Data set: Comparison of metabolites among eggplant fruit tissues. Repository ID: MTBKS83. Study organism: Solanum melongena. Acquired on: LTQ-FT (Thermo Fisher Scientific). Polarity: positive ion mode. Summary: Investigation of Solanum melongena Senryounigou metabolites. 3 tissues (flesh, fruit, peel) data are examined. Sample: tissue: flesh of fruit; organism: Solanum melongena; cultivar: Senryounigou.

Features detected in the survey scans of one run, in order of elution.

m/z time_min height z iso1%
497.360 27.67 1.2e3 - -
1132.786 27.67 8.4e2 - -
266.237 27.67 6.6e2 - -
497.352 27.71 1.7e3 - -
235.173 27.71 1.6e3 - -
1140.618 27.71 1.1e3 - -
1104.621 27.71 1.0e3 - -
496.315 27.75 2.6e3 - -
647.323 27.75 1.1e3 - -
496.350 27.79 2.2e3 - -
524.363 27.79 1.3e3 - -
665.287 27.83 2.0e3 - -
810.394 27.83 1.5e3 - -
1121.734 27.83 1.4e3 - -
810.309 27.83 8.8e2 - -
665.304 27.87 1.4e3 - -
665.348 27.87 1.2e3 - -
464.278 27.87 1.1e3 - -
522.338 27.87 6.9e2 - -
188.018 27.87 6.8e2 - -
796.475 27.91 2.4e3 - -
378.016 27.91 2.0e3 - -
666.339 27.91 9.5e2 - -
224.186 27.91 8.6e2 - -
682.312 27.91 8.2e2 - -
552.330 27.95 1.8e3 - -
1124.707 27.95 1.8e3 - -
810.327 27.95 1.4e3 - -
447.251 27.95 1.3e3 - -
1102.581 27.95 1.1e3 - -
496.358 27.99 1.8e3 - -
382.029 27.99 1.1e3 - -
714.515 27.99 6.6e2 - -
376.019 28.03 2.1e3 - -
498.347 28.03 1.2e3 - -
1139.700 28.07 1.3e3 - -
482.309 28.07 1.1e3 - -
248.166 28.07 1.1e3 - -
1123.510 28.07 1.0e3 - -
1123.554 28.07 7.9e2 - -
561.353 28.11 1.8e3 - -
1120.783 28.11 9.5e2 - -
540.593 28.11 8.4e2 - -
524.363 28.14 1.8e3 - -
380.027 28.14 1.2e3 - -
405.197 28.14 1.0e3 - -
248.160 28.14 7.7e2 - -
248.167 28.14 7.5e2 - -
378.016 28.18 2.0e3 - -
559.342 28.18 9.9e2 - -
236.180 28.18 8.9e2 - -
1123.594 28.18 8.4e2 - -
483.328 28.22 1.7e3 - -
1134.748 28.22 1.3e3 - -
1132.673 28.22 7.2e2 - -
376.019 28.26 2.1e3 - -
665.333 28.26 1.2e3 - -
497.333 28.26 9.1e2 - -
378.050 28.26 8.9e2 - -
1140.570 28.26 7.8e2 - -
376.010 28.26 6.6e2 - -
376.059 28.26 6.0e2 - -
1102.538 28.30 1.4e3 - -
665.348 28.30 9.3e2 - -
1119.777 28.35 1.9e3 - -
304.634 28.35 1.8e3 - -
690.369 28.35 1.6e3 - -
1132.649 28.35 8.8e2 - -
262.182 28.35 7.1e2 - -
304.628 28.35 6.2e2 - -
714.574 28.35 5.9e2 - -
497.309 28.39 7.7e2 - -
811.389 28.39 6.1e2 - -
482.341 28.43 9.1e2 - -
379.029 28.43 8.6e2 - -
1120.829 28.43 7.3e2 - -
524.363 28.47 2.0e3 - -
249.206 28.47 1.9e3 - -
559.353 28.47 1.3e3 - -
524.333 28.47 1.0e3 - -
405.448 28.47 8.2e2 - -
691.353 28.51 2.4e3 - -
496.307 28.51 1.8e3 - -
235.173 28.51 1.5e3 - -
405.203 28.51 9.0e2 - -
376.053 28.55 1.3e3 - -
496.329 28.55 9.2e2 - -
266.228 28.59 6.3e2 - -
496.376 28.59 4.9e2 - -
378.016 28.67 2.3e3 - -
117.589 28.67 9.7e2 - -
1119.555 28.67 9.4e2 - -
376.019 28.72 1.9e3 - -
1140.745 28.72 9.2e2 - -
1123.551 28.72 6.4e2 - -
565.229 28.76 1.3e3 - -
714.570 28.76 9.5e2 - -
551.854 28.80 2.4e3 - -
524.352 28.80 2.1e3 - -
188.016 28.80 9.6e2 - -
